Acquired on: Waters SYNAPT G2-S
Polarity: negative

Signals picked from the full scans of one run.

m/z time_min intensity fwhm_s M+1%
359.074 1.20 1.9e4 4 -
245.114 1.20 9.9e3 4 13
192.981 1.20 9.2e3 4 -
440.084 1.20 8.3e3 4 -
319.067 1.20 6.7e3 4 12
381.014 1.20 5.9e3 4 17
125.024 1.20 5.6e3 4 -
265.119 1.22 1.3e5 4 11
289.056 1.22 6.0e3 4 -
244.999 1.24 1.8e4 11 6
565.082 1.24 7.6e3 4 23
308.081 1.24 6.1e3 5 14
162.023 1.24 5.0e3 6 6
279.996 1.25 1.8e5 3 8
324.073 1.25 8.1e4 3 14
200.002 1.25 1.6e4 3 -
143.035 1.25 1.0e4 4 7
227.067 1.25 8.4e3 3 -
590.200 1.25 6.4e3 4 -
113.024 1.25 5.8e3 4 5
175.025 1.25 5.0e3 4 -
424.038 1.27 1.3e5 4 12
161.045 1.27 9.1e4 5 5
218.997 1.27 1.2e4 7 9
263.077 1.27 7.1e3 6 12
258.992 1.29 5.8e3 5 11
173.009 1.32 1.0e4 11 7
129.019 1.32 7.6e3 10 6
328.045 1.33 2.0e4 5 9
267.073 1.33 6.3e3 5 -
174.077 1.33 5.7e3 5 -
204.981 1.35 6.2e5 4 5
188.002 1.35 8.0e4 3 6
125.024 1.35 4.9e4 4 5
432.952 1.35 6.6e3 3 -
319.067 1.39 5.7e4 4 11
358.078 1.39 5.3e3 5 -
215.103 1.42 5.3e4 4 8
413.109 1.42 9.0e3 4 19
173.093 1.42 6.1e3 4 -
182.046 1.44 1.9e4 4 -
138.056 1.44 9.7e3 4 -
263.023 1.44 4.9e3 4 -
216.087 1.45 6.9e3 6 11
424.038 1.45 6.0e3 5 19
194.049 1.47 1.1e4 5 15
174.077 1.47 6.2e3 5 -
188.002 1.47 5.9e3 5 -
329.088 1.50 1.2e4 4 -
258.992 1.52 1.5e5 6 8
230.114 1.52 2.3e4 3 -
277.002 1.52 1.5e4 6 7
280.973 1.52 7.9e3 7 12
187.109 1.52 7.6e3 3 -
296.947 1.52 6.9e3 7 13
187.007 1.52 6.5e3 7 -
215.002 1.52 5.8e3 7 -
289.056 1.52 5.3e3 7 11
490.114 1.52 4.9e3 6 -
142.050 1.53 8.6e3 4 -
191.019 1.55 6.3e3 23 -
238.021 1.55 4.7e3 5 8
162.022 1.55 4.7e3 6 4
218.997 1.57 3.2e4 4 7
315.072 1.59 6.8e3 5 -
338.091 1.59 5.4e3 3 15
202.072 1.60 8.5e4 4 -
325.107 1.60 2.2e4 3 -
211.037 1.60 8.9e3 3 -
246.991 1.60 7.3e3 4 -
252.055 1.60 6.5e3 6 -
265.093 1.60 4.9e3 4 -
283.068 1.62 7.5e4 3 10
204.981 1.62 4.7e4 4 6
151.026 1.62 1.0e4 3 -
263.023 1.62 7.4e3 4 -
372.043 1.62 6.6e3 3 -
218.997 1.64 3.2e4 5 -
147.066 1.64 1.9e4 5 -
270.109 1.64 1.1e4 5 -
288.120 1.64 7.5e3 7 -
253.083 1.64 5.7e3 5 -
111.008 1.65 1.1e4 6 7
205.035 1.65 1.0e4 4 -
264.054 1.65 8.9e3 5 -
215.103 1.68 7.0e4 5 -
188.092 1.68 1.2e4 8 -
173.093 1.68 1.0e4 5 -
137.024 1.68 9.6e3 4 -
281.124 1.68 4.7e3 5 -
203.002 1.70 3.6e4 7 -
227.997 1.70 2.0e4 5 -
331.067 1.70 1.8e4 5 -
283.141 1.70 1.6e4 7 -
549.111 1.70 8.2e3 7 -
177.022 1.70 7.6e3 3 -
191.055 1.70 6.3e3 5 -
115.040 1.70 5.5e3 5 -
419.120 1.70 5.0e3 6 -
411.109 1.72 1.4e4 5 -
173.045 1.72 7.8e3 4 -
252.087 1.72 6.7e3 4 -
471.163 1.72 5.7e3 3 -
303.119 1.72 4.9e3 4 -
142.050 1.72 4.8e3 6 -
301.056 1.73 8.2e5 3 10
603.121 1.73 6.5e4 3 21
113.024 1.73 5.1e4 3 4
288.054 1.73 1.5e4 3 18
246.991 1.73 1.4e4 3 -
249.061 1.73 1.2e4 5 -
241.083 1.73 1.1e4 3 -
167.035 1.73 7.4e3 6 -
125.024 1.73 7.2e3 4 -
235.082 1.73 6.1e3 3 -
365.135 1.73 5.0e3 3 -
380.062 1.75 2.6e5 4 -
263.023 1.75 1.6e5 4 8
175.024 1.75 1.9e4 4 9
477.125 1.75 1.6e4 6 -
204.030 1.75 8.2e3 5 -
343.067 1.75 7.0e3 4 -
230.996 1.75 6.0e3 5 -
183.065 1.75 5.7e3 4 -
386.120 1.75 5.3e3 4 -
294.065 1.75 5.0e3 4 -
229.119 1.77 3.4e4 4 -
220.976 1.77 2.2e4 4 -
259.130 1.77 2.1e4 3 -
183.029 1.77 1.7e4 4 -
139.039 1.77 6.6e3 4 -
187.108 1.77 4.6e3 4 -
365.018 1.79 1.5e5 3 10
161.045 1.79 5.8e4 3 6
274.002 1.79 3.0e4 4 -
188.986 1.79 2.5e4 3 -
220.064 1.79 2.1e4 4 -
401.109 1.79 1.9e4 3 -
248.005 1.79 1.6e4 3 -
101.024 1.79 8.8e3 3 -
285.061 1.79 6.6e3 5 -
413.109 1.79 5.1e3 4 -
295.130 1.80 1.5e5 4 -
255.051 1.80 3.8e4 5 -
206.996 1.80 2.4e4 5 -
225.088 1.80 2.0e4 3 -
144.066 1.80 1.8e4 3 -
287.125 1.80 1.7e4 5 -
214.072 1.80 1.3e4 3 -
449.094 1.80 9.4e3 4 -
179.035 1.80 8.2e3 6 -
337.028 1.80 6.7e3 5 -
271.130 1.80 6.3e3 6 -
277.038 1.80 4.8e3 3 -
218.103 1.82 1.8e5 4 -
357.083 1.82 1.4e5 5 12
232.976 1.82 1.3e5 4 6
153.019 1.82 2.8e4 5 -
324.093 1.82 2.1e4 4 12
263.077 1.82 1.9e4 5 -
137.024 1.82 1.7e4 4 -
285.146 1.82 1.5e4 4 -
279.108 1.82 9.0e3 4 -
258.044 1.82 8.3e3 6 -
165.032 1.82 5.0e3 4 -
395.065 1.82 4.7e3 3 -
233.012 1.84 1.2e5 4 7
315.072 1.84 9.2e4 8 12
249.007 1.84 1.1e4 5 -
265.086 1.84 1.0e4 5 -
242.013 1.84 9.5e3 4 -
277.002 1.84 8.0e3 5 -
153.055 1.84 7.4e3 5 -
128.035 1.84 6.8e3 4 -
227.997 1.84 6.7e3 5 -
197.045 1.84 6.0e3 5 -
261.007 1.87 6.4e5 4 7
246.992 1.87 5.6e5 4 -
167.035 1.87 7.6e4 4 -
303.072 1.87 2.6e4 5 13
203.002 1.87 2.5e4 4 -
152.011 1.87 1.4e4 6 -
123.045 1.87 1.3e4 4 -
181.050 1.87 9.3e3 5 -
328.067 1.87 5.2e3 9 -
218.020 1.88 3.3e4 3 -
137.060 1.88 2.5e4 5 -
308.080 1.88 2.0e4 3 -
219.014 1.88 1.5e4 3 -
395.029 1.88 5.5e3 7 -
266.067 1.88 5.2e3 5 -
230.997 1.90 2.3e6 4 -
151.040 1.90 1.5e5 4 7
232.994 1.90 7.9e4 3 6
204.030 1.90 3.8e4 4 9
160.040 1.90 3.7e4 4 -
187.007 1.90 9.4e3 4 -
107.050 1.90 7.6e3 4 -
204.981 1.92 2.4e5 3 6
258.992 1.92 5.4e4 3 8
